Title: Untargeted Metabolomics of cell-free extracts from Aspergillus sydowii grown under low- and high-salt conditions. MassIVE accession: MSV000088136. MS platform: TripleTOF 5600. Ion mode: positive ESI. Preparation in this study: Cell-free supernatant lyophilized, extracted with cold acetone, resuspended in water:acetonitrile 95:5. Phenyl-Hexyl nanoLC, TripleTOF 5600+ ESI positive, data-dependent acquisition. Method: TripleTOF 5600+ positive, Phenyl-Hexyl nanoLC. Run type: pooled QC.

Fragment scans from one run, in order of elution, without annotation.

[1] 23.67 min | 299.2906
    130.940:41
    187.001:129
    243.067:97
    257.248:85
    267.014:87
    281.053:130
    281.249:70
    283.048:1000
    299.293:52

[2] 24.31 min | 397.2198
    160.993:48
    172.989:73
    175.012:70
    187.004:76
    201.019:68
    285.107:47
    310.150:79
    311.167:76
    315.165:1000
    333.182:55
    352.199:45
    356.189:94
    397.224:129

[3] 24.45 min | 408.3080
    81.019:142
    94.028:62
    150.086:101
    164.103:203
    178.116:47
    192.132:59
    206.147:219
    221.174:551
    236.160:94
    248.159:51
    250.179:1000
    266.175:239
    362.301:155
    406.277:44
    406.296:86

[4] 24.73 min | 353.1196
    88.021:42
    116.052:365
    148.028:53
    172.114:1000
    204.087:461

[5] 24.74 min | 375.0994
    116.055:51
    171.005:49
    171.017:119
    172.118:187
    227.075:451
    227.088:97
    269.000:184
    269.989:88
    270.982:72
    270.994:157
    287.016:60
    357.103:56
    359.067:1000
    375.100:567

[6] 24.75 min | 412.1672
    60.058:1000
    172.112:156
    279.221:239
    330.184:130
    371.051:46
    371.156:458
    394.222:142

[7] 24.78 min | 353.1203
    116.052:263
    148.025:41
    172.115:1000
    204.087:394

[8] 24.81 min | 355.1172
    73.048:123
    116.053:140
    118.050:70
    172.114:542
    173.116:57
    174.111:203
    204.088:135
    206.085:154
    254.866:82
    266.999:1000
    272.869:64
    281.051:135
    285.011:65
    295.892:44
    313.894:41
    337.274:69

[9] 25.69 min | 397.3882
    60.058:1000
    191.181:72
    303.298:136
    309.215:61
    310.166:76
    315.163:195
    321.319:296
    338.341:878
    338.365:64
    339.350:171

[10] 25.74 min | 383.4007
    295.203:67
    303.308:271
    321.318:174
    323.226:314
    338.342:1000
    365.256:148

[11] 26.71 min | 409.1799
    116.052:191
    156.139:46
    172.114:1000
    204.086:338

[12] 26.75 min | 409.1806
    116.053:172
    172.114:1000
    204.085:264

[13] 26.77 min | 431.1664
    172.117:244
    227.076:1000
    343.009:66
    413.156:42

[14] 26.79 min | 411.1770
    57.074:66
    116.053:249
    118.043:65
    172.115:1000
    173.117:61
    174.111:366
    204.082:106
    206.088:119
    394.322:92

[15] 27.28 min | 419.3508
    57.072:67
    71.088:145
    77.043:46
    85.102:257
    107.049:1000
    127.146:119
    149.026:539
    149.059:474
    167.078:91
    333.194:64

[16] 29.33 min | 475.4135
    107.048:449
    149.060:1000
    163.117:166
    167.071:107
    205.111:52
    439.826:81
